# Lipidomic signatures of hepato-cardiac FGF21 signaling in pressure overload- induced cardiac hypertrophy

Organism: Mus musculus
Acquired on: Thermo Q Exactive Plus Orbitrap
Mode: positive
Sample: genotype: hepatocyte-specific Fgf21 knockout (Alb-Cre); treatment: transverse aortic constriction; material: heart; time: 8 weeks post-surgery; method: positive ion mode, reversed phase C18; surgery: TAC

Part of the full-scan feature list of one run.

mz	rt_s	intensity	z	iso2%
152.1435	454	4.6e5	-	-
1055.7549	456	7.0e5	-	-
820.6238	458	1.1e6	-	-
208.7712	458	8.3e5	-	-
226.1202	458	7.2e5	-	-
860.5973	464	1.1e6	-	-
1086.7604	466	4.6e5	-	-
1484.1064	468	7.6e5	-	-
892.6548	468	3.9e5	-	-
304.2383	468	3.5e5	-	-
788.7624	470	9.7e5	-	-
169.0972	470	5.3e5	-	-
266.1386	470	4.9e5	-	-
152.0707	470	4.7e5	-	-
291.2066	470	4.3e5	-	-
685.6254	470	3.4e5	-	-
756.5505	472	1.1e6	-	-
806.6068	472	1.1e6	-	-
289.2021	472	4.4e5	-	-
269.1971	472	4.2e5	-	-
396.3320	472	4.1e5	-	-
193.1611	472	3.8e5	-	-
219.1686	474	9.7e5	-	-
284.2443	474	5.2e5	-	-
218.1541	474	4.9e5	-	-
283.2128	474	4.4e5	-	-
183.1573	474	4.3e5	-	-
271.2016	474	4.1e5	-	-
163.0866	474	4.0e5	-	-
170.1370	474	4.0e5	-	-
256.1907	476	4.8e5	-	-
253.2215	476	4.7e5	-	-
193.1450	476	4.1e5	-	-
152.1435	478	4.8e5	-	-
279.2371	478	4.5e5	-	-
180.1133	478	4.4e5	-	-
157.1700	480	4.9e5	-	-
185.2013	480	4.7e5	-	-
320.2331	480	4.3e5	-	-
340.3936	480	3.9e5	-	-
208.1526	480	3.8e5	-	-
822.6015	482	9.7e5	1	-
840.5772	484	5.7e5	-	-
162.1120	484	4.5e5	-	-
180.1213	485	5.1e5	-	-
981.7392	485	5.0e5	-	-
706.5767	485	4.4e5	-	-
291.2541	485	3.7e5	-	-
818.6396	487	5.9e5	-	-
285.3343	487	4.8e5	-	-
200.1838	487	3.9e5	-	-
702.6230	489	4.4e5	-	-
769.5579	491	4.3e5	-	-
795.6088	493	6.4e5	-	-
230.1500	497	6.3e5	-	-
919.6532	497	5.3e5	-	-
778.5764	497	4.8e5	-	-
354.2791	499	6.8e5	-	-
982.7017	499	4.0e5	-	-
262.2002	503	4.7e5	-	-
809.6550	505	8.0e5	-	-
814.5350	505	7.3e5	-	-
759.5754	505	4.9e5	-	-
269.1760	505	4.4e5	-	-
862.6330	507	1.1e6	-	-
738.5448	507	9.1e5	-	-
832.5842	507	5.8e5	-	-
276.1706	507	5.2e5	-	-
237.1234	507	5.0e5	-	-
280.1655	507	4.5e5	-	-
213.1235	507	4.0e5	-	-
216.1497	509	5.1e5	-	-
207.1129	509	4.7e5	-	-
277.1547	509	4.6e5	-	-
162.0915	509	4.6e5	-	-
183.1574	509	4.2e5	-	-
157.1700	509	4.1e5	-	-
309.2172	509	3.9e5	-	-
178.0865	509	3.7e5	-	-
222.1680	511	6.4e5	-	-
162.1123	511	4.8e5	-	-
155.1544	511	4.5e5	-	-
300.2070	511	4.1e5	-	-
162.1027	511	4.0e5	-	-
307.2128	511	3.8e5	-	-
764.5612	513	9.1e5	-	-
250.1550	513	4.8e5	-	-
320.2445	513	4.7e5	-	-
302.2226	513	4.6e5	-	-
208.1527	513	4.3e5	-	-
291.2066	515	4.5e5	-	-
794.6075	517	1.2e6	-	-
727.5468	517	6.0e5	-	-
152.0708	517	4.0e5	-	-
1007.7555	519	5.8e5	-	-
1013.7653	519	5.3e5	-	-
185.2014	519	4.4e5	-	-
822.5801	526	1.2e6	-	-
839.5869	526	1.2e6	-	-
327.0779	526	1.1e6	-	-
